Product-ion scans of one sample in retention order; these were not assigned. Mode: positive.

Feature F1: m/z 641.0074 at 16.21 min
[210.125,36]
[294.909,33]
[308.012,38]
[315.013,29]
[323.221,30]
[366.809,36]
[381.754,30]
[436.822,33]
[437.251,33]
[450.857,33]
[549.877,34]
[582.037,31]
[602.019,100]
[603.011,38]

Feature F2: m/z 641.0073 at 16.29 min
[169.169,26]
[318.001,26]
[372.218,31]
[457.017,39]
[468.052,39]
[468.349,27]
[479.726,26]
[485.652,27]
[502.058,36]
[556.927,26]
[582.028,49]
[602.021,100]
[619.968,29]

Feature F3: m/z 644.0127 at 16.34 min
[133.976,8]
[301.941,6]
[351.921,5]
[379.428,6]
[384.824,6]
[520.753,5]
[522.858,5]
[541.998,5]
[561.850,5]
[582.017,6]
[582.099,7]
[602.019,20]
[622.023,8]
[644.007,100]

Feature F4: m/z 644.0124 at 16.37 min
[204.965,5]
[415.957,4]
[455.988,5]
[552.616,4]
[576.823,5]
[583.988,6]
[602.022,11]
[623.932,4]
[644.015,100]

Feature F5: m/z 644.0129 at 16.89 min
[256.907,6]
[366.892,5]
[429.825,6]
[446.375,10]
[510.106,6]
[519.862,5]
[525.150,5]
[533.700,5]
[533.954,5]
[602.023,26]
[602.696,6]
[603.783,6]
[639.974,8]
[644.015,100]

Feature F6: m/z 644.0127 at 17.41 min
[288.941,6]
[310.987,7]
[351.882,5]
[364.871,6]
[382.933,6]
[460.128,6]
[482.731,5]
[521.767,6]
[531.692,8]
[580.629,6]
[582.019,6]
[599.202,5]
[602.022,6]
[644.007,100]

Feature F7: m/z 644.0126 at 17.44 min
[552.900,4]
[554.791,6]
[583.013,4]
[602.030,8]
[608.890,4]
[644.018,100]

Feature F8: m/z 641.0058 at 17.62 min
[424.739,58]
[485.794,47]
[567.185,47]
[588.827,64]
[590.665,76]
[602.032,100]

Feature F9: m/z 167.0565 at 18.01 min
[107.065,16]
[115.005,20]
[115.055,12]
[120.079,21]
[130.930,11]
[133.014,34]
[135.015,11]
[151.023,100]
[152.027,10]
[167.056,23]

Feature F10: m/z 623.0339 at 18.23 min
[289.944,9]
[331.954,11]
[351.961,9]
[393.971,21]
[413.976,16]
[415.976,12]
[455.986,20]
[457.985,5]
[475.993,20]
[477.989,35]
[540.006,91]
[541.010,10]
[558.017,31]
[623.032,100]

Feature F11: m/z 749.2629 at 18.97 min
[125.062,12]
[209.069,6]
[255.131,7]
[276.725,7]
[301.166,6]
[303.148,7]
[331.122,6]
[358.148,8]
[392.933,7]
[412.234,7]
[659.257,16]
[660.263,6]
[677.435,8]
[749.265,100]

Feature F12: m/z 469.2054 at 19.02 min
[135.078,7]
[175.144,7]
[193.092,8]
[209.074,9]
[251.081,7]
[251.121,7]
[277.895,7]
[279.186,7]
[295.107,7]
[309.178,7]
[346.171,10]
[374.827,8]
[388.295,13]
[469.203,100]

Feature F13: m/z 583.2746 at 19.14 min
[115.079,3]
[155.101,4]
[179.114,3]
[223.091,3]
[252.099,4]
[254.114,3]
[293.173,3]
[295.115,4]
[295.151,3]
[349.965,3]
[402.805,4]
[411.221,3]
[497.047,4]
[583.271,100]

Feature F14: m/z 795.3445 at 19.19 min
[103.125,3]
[123.079,4]
[177.090,6]
[188.957,3]
[237.183,3]
[281.168,3]
[282.277,4]
[430.969,3]
[705.343,6]
[706.345,3]
[707.359,3]
[749.309,4]
[793.402,3]
[795.340,100]

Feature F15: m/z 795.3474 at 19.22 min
[103.127,6]
[149.046,6]
[174.082,5]
[193.091,7]
[221.068,12]
[260.128,6]
[288.156,6]
[341.157,5]
[353.208,6]
[468.197,6]
[596.126,5]
[705.349,8]
[749.336,6]
[795.337,100]

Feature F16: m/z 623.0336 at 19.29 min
[289.946,7]
[331.955,15]
[352.950,7]
[393.969,24]
[395.965,8]
[413.979,11]
[415.976,11]
[455.988,20]
[475.993,22]
[477.991,39]
[540.006,100]
[541.004,12]
[558.018,40]
[623.030,91]

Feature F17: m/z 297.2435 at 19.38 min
[107.081,36]
[112.078,36]
[121.092,36]
[175.142,37]
[181.047,40]
[196.111,59]
[225.036,38]
[236.163,50]
[237.115,100]
[252.122,46]
[267.012,57]
[279.241,44]
[283.038,75]
[297.244,44]

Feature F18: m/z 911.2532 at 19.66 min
[94.995,9]
[147.102,11]
[191.135,9]
[198.862,7]
[267.185,7]
[282.148,7]
[315.176,7]
[353.046,7]
[398.384,7]
[407.293,7]
[554.011,100]
[555.010,18]
[749.482,7]
[909.596,14]

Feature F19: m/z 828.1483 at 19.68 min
[156.116,5]
[169.090,7]
[202.079,9]
[209.075,8]
[235.034,6]
[263.056,5]
[273.131,7]
[330.196,13]
[555.019,8]
[556.008,7]
[783.609,6]
[825.342,9]
[826.413,5]
[828.149,100]

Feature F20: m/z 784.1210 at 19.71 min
[96.093,7]
[96.920,5]
[97.039,7]
[103.079,5]
[143.109,5]
[169.087,10]
[184.070,6]
[185.078,10]
[286.160,22]
[287.171,8]
[323.139,7]
[554.006,6]
[719.568,5]
[784.120,100]

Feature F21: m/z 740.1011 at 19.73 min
[123.041,11]
[125.057,13]
[163.110,15]
[185.076,15]
[197.082,12]
[223.094,11]
[242.142,28]
[243.140,12]
[295.172,10]
[309.140,9]
[343.000,9]
[554.035,14]
[597.292,12]
[740.098,100]

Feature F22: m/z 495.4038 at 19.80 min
[177.081,10]
[209.113,9]
[233.024,9]
[275.119,9]
[287.063,9]
[319.146,10]
[361.797,8]
[367.840,8]
[393.266,9]
[457.218,11]
[492.466,11]
[493.225,11]
[493.314,10]
[495.402,100]

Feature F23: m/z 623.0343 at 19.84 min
[289.943,7]
[290.925,8]
[331.953,15]
[351.958,10]
[393.967,28]
[413.976,14]
[415.977,17]
[455.987,18]
[475.994,23]
[477.989,46]
[540.006,90]
[541.009,11]
[558.018,29]
[623.033,100]

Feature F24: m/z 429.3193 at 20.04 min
[125.074,7]
[125.112,4]
[137.072,7]
[151.110,4]
[173.078,4]
[207.010,5]
[298.167,13]
[299.163,5]
[311.289,5]
[371.155,5]
[382.240,5]
[383.259,4]
[427.307,25]
[429.319,100]

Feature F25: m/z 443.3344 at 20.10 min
[123.095,9]
[164.996,10]
[177.086,6]
[181.129,8]
[225.073,5]
[246.237,5]
[251.030,9]
[261.992,5]
[312.188,13]
[327.229,8]
[381.208,6]
[396.243,6]
[399.243,7]
[443.336,100]

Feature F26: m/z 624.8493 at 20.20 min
[158.962,10]
[216.924,13]
[226.952,32]
[331.953,2]
[352.900,3]
[393.964,3]
[455.994,4]
[477.985,5]
[479.003,2]
[540.007,12]
[541.007,2]
[558.012,5]
[622.028,100]
[623.028,21]

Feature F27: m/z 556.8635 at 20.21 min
[137.018,6]
[148.939,7]
[158.965,39]
[159.119,6]
[159.997,7]
[176.069,7]
[200.944,7]
[204.060,6]
[216.921,67]
[218.920,25]
[226.950,100]
[451.271,7]
[554.367,45]
[554.872,85]

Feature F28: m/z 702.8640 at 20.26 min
[115.079,2]
[158.964,27]
[159.971,3]
[216.924,2]
[226.952,100]
[227.956,7]
[294.936,4]
[362.926,14]
[363.927,3]
[377.244,2]
[430.912,5]
[698.977,2]
[699.498,3]
[700.522,2]

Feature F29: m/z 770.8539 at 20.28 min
[158.967,13]
[226.952,100]
[227.964,2]
[228.958,1]
[277.143,1]
[294.939,5]
[362.926,22]
[363.933,2]
[371.182,1]
[377.235,1]
[387.013,2]
[430.913,15]
[498.898,2]
[566.882,2]

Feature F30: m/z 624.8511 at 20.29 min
[158.963,8]
[200.954,2]
[216.924,16]
[218.920,3]
[226.951,34]
[331.956,3]
[354.896,2]
[476.002,3]
[477.984,5]
[540.012,11]
[541.019,3]
[558.013,8]
[622.030,100]
[623.030,15]

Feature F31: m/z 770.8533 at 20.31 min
[158.963,8]
[191.068,1]
[226.952,100]
[227.958,2]
[242.919,2]
[251.040,2]
[294.937,6]
[362.926,16]
[364.931,2]
[377.249,2]
[430.916,12]
[431.910,2]
[498.896,3]
[556.855,1]

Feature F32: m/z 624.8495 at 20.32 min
[158.965,10]
[216.924,12]
[218.918,4]
[226.952,19]
[352.903,3]
[393.971,5]
[413.977,2]
[455.988,2]
[477.981,3]
[540.006,9]
[558.013,4]
[559.509,3]
[622.029,100]
[623.028,12]

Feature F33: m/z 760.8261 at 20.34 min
[158.963,16]
[200.954,4]
[216.923,30]
[218.918,7]
[226.950,100]
[284.906,4]
[294.943,5]
[352.895,21]
[354.901,7]
[362.936,8]
[420.886,24]
[430.919,4]
[431.923,3]
[488.963,3]

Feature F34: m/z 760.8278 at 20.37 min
[148.936,5]
[158.960,9]
[216.923,49]
[218.922,14]
[226.950,100]
[282.975,9]
[284.913,5]
[342.863,5]
[352.897,29]
[353.057,5]
[354.886,7]
[362.927,17]
[420.890,17]
[422.888,6]

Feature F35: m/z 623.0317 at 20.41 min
[158.963,14]
[216.923,16]
[226.950,21]
[331.954,12]
[393.969,24]
[415.973,17]
[416.968,9]
[455.988,20]
[475.993,17]
[477.987,31]
[540.008,74]
[541.008,10]
[558.017,22]
[623.030,100]

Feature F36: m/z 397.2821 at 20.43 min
[175.109,9]
[194.075,9]
[203.142,7]
[206.122,6]
[209.195,8]
[221.112,7]
[234.112,13]
[263.136,9]
[279.162,14]
[291.172,72]
[292.179,14]
[336.228,100]
[337.240,15]
[397.277,14]

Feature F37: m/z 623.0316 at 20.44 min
[289.946,8]
[331.953,11]
[351.966,7]
[373.965,9]
[393.972,18]
[413.972,11]
[415.970,12]
[455.986,18]
[475.992,29]
[477.990,35]
[540.007,89]
[541.006,10]
[558.015,30]
[623.032,100]

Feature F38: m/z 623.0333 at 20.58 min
[291.939,7]
[311.947,6]
[331.951,12]
[393.968,26]
[413.975,16]
[415.973,18]
[455.987,18]
[457.986,7]
[475.994,19]
[477.990,33]
[540.007,93]
[541.009,12]
[558.017,32]
[623.032,100]

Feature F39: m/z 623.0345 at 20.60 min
[289.947,7]
[331.952,12]
[351.961,12]
[393.972,23]
[413.976,10]
[415.973,16]
[455.988,19]
[457.982,8]
[475.994,21]
[477.990,35]
[540.005,90]
[541.013,10]
[558.018,27]
[623.031,100]

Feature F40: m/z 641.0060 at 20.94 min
[226.927,51]
[290.930,55]
[352.942,68]
[377.745,46]
[389.875,53]
[427.804,45]
[440.846,54]
[508.838,47]
[567.856,49]
[576.784,52]
[585.655,46]
[602.016,100]
[603.015,63]
[624.691,68]

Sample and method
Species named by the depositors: Colostethus panamansis
MS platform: maXis
Setting: ventral skin
Extract: ethyl acetate
Medium: R2A broth
Study: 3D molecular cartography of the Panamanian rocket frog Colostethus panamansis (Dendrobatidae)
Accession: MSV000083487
